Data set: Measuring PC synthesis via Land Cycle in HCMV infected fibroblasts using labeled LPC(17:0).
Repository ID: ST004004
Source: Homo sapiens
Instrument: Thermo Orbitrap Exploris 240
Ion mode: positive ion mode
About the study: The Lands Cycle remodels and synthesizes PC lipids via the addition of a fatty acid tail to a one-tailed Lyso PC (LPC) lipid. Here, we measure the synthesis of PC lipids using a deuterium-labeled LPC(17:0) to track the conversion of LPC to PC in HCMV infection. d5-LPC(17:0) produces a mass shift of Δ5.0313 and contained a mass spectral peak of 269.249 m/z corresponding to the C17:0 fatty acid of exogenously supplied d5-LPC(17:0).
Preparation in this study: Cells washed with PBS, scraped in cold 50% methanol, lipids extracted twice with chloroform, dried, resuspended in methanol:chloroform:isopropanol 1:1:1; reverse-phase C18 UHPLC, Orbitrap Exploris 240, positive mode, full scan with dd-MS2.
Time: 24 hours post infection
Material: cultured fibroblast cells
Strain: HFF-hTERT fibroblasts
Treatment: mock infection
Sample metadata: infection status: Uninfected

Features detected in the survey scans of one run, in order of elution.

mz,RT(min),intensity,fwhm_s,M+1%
931.7192,6.15,3.5e5,4,56
425.3626,6.15,2.8e5,9,35
700.4916,6.15,2.5e5,15,-
691.5383,6.15,2.4e5,5,48
585.4837,6.15,2.1e5,5,23
786.5641,6.15,1.8e5,26,-
969.7926,6.15,1.8e5,5,70
381.1674,6.15,1.8e5,97,-
1243.7504,6.15,1.6e5,3,67
705.4912,6.15,1.6e5,3,40
1167.7356,6.15,1.6e5,4,78
541.4460,6.15,1.5e5,7,43
674.5050,6.15,1.4e5,6,-
573.4901,6.15,9.9e4,23,-
627.6035,6.15,9.0e4,8,-
634.4448,6.15,8.3e4,4,-
887.5624,6.15,7.9e4,9,-
698.4738,6.16,2.0e5,8,42
1189.7175,6.16,1.3e5,4,68
548.4647,6.16,9.7e4,6,-
1044.6439,6.16,9.4e4,5,-
769.4988,6.17,4.6e5,5,44
508.4722,6.17,2.4e5,5,35
812.5425,6.17,2.2e5,4,41
747.5136,6.17,1.8e5,6,48
791.4809,6.17,1.6e5,5,48
689.4948,6.17,9.5e4,16,-
764.5447,6.18,3.2e5,6,45
355.0699,6.18,1.8e5,8,-
489.2247,6.18,1.8e5,64,-
817.4994,6.18,1.7e5,5,-
490.3162,6.18,1.2e5,16,-
311.2582,6.18,1.1e5,6,-
834.5932,6.18,9.4e4,4,48
856.5748,6.18,7.6e4,3,-
750.5647,6.19,8.3e5,9,43
371.1013,6.19,2.4e5,7,23
367.3765,6.19,1.0e5,18,-
874.5440,6.19,8.1e4,7,-
887.6928,6.20,2.5e5,4,47
1032.6448,6.20,8.5e4,4,-
1010.6617,6.21,1.1e5,4,60
664.4914,6.22,1.0e6,7,41
800.5800,6.22,8.8e5,23,-
1244.7845,6.22,3.2e5,4,71
566.4545,6.22,2.7e5,8,-
934.6402,6.22,1.8e5,4,54
812.5566,6.22,1.7e5,4,-
273.0911,6.22,1.3e5,8,-
1293.7464,6.22,1.3e5,4,55
1275.7375,6.22,1.2e5,4,54
862.5596,6.23,8.1e4,11,76
599.4283,6.24,1.4e5,4,38
865.4967,6.25,4.1e5,7,52
549.4877,6.25,3.1e5,5,43
592.4703,6.25,2.4e5,10,55
226.2529,6.25,2.1e5,5,-
721.5855,6.25,2.0e5,4,43
809.5175,6.25,2.0e5,5,38
385.2739,6.25,1.9e5,5,36
763.5681,6.25,1.6e5,13,-
679.5983,6.25,1.4e5,7,53
666.4977,6.25,9.4e4,7,-
922.6529,6.25,8.9e4,6,71
852.2503,6.25,8.6e4,3,-
567.4579,6.25,8.5e4,9,-
524.4442,6.25,7.7e4,7,-
843.5149,6.26,1.2e6,6,53
821.5329,6.26,4.2e5,6,61
721.6453,6.26,3.5e5,9,51
933.4837,6.26,1.1e5,5,-
725.4924,6.26,1.0e5,15,-
853.4819,6.26,8.0e4,5,58
717.5542,6.27,6.7e5,6,47
722.5333,6.27,4.9e5,6,-
801.5833,6.27,4.3e5,23,-
831.4993,6.27,2.8e5,6,45
826.5444,6.27,2.7e5,5,50
843.6668,6.27,2.7e5,4,34
724.5440,6.27,8.1e4,6,-
445.3055,6.27,7.7e4,7,-
478.4105,6.27,7.6e4,10,-
1040.6726,6.28,7.8e5,4,57
441.2976,6.28,7.1e5,16,-
1062.6548,6.28,4.7e5,4,55
795.5149,6.28,4.1e5,6,45
790.5598,6.28,3.9e5,8,57
566.4183,6.28,2.2e5,5,-
819.5152,6.28,1.3e5,9,49
687.5432,6.28,1.2e5,8,39
739.5355,6.28,1.2e5,6,-
818.5012,6.28,9.9e4,4,-
352.3575,6.28,8.3e4,4,-
680.5223,6.28,8.2e4,6,-
724.4895,6.29,2.2e5,15,-
660.4960,6.29,1.2e5,6,-
588.3998,6.29,8.0e4,4,-
1181.7512,6.31,5.5e5,4,56
399.1778,6.31,5.0e5,62,-
1203.7334,6.31,3.0e5,4,76
